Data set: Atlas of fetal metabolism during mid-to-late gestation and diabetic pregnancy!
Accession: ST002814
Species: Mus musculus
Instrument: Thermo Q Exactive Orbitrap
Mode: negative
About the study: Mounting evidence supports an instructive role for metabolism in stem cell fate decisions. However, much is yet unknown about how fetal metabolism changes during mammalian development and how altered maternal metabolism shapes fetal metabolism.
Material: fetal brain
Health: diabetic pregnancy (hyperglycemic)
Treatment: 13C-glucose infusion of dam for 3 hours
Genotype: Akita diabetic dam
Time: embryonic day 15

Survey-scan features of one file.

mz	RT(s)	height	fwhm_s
424.0866	646	1.7e4	23
402.1041	646	1.5e4	27
338.0024	646	1.4e4	27
169.0850	646	1.4e4	67
250.1429	646	1.2e4	455
250.9553	646	1.1e4	20
262.0548	649	9.1e4	20
191.0059	649	8.8e4	34
234.9816	649	8.5e4	41
191.0365	649	7.3e4	30
190.9975	649	6.8e4	23
182.9779	649	2.2e4	36
202.0084	649	1.9e4	27
237.0896	649	1.8e4	466
182.9415	649	1.5e4	116
427.0073	649	1.4e4	23
232.9860	649	1.4e4	17
175.0227	653	9.7e4	27
190.9819	653	6.8e4	30
182.9756	653	2.0e4	41
274.9743	653	1.6e4	48
154.9634	653	1.4e4	34
201.0748	653	1.3e4	317
91.0293	653	1.3e4	424
168.9888	656	9.8e4	27
341.9960	656	9.0e4	31
345.0061	656	6.4e4	27
191.0532	656	6.1e4	30
191.0006	656	5.8e4	30
404.1278	656	1.9e4	17
192.9953	656	1.9e4	24
244.0442	656	1.8e4	20
192.0526	656	1.5e4	27
398.9523	656	1.5e4	27
579.9497	656	1.4e4	21
221.1802	656	1.2e4	362
237.9868	656	1.2e4	62
360.9680	659	1.1e5	34
402.0079	659	4.6e4	24
264.9733	659	4.3e4	21
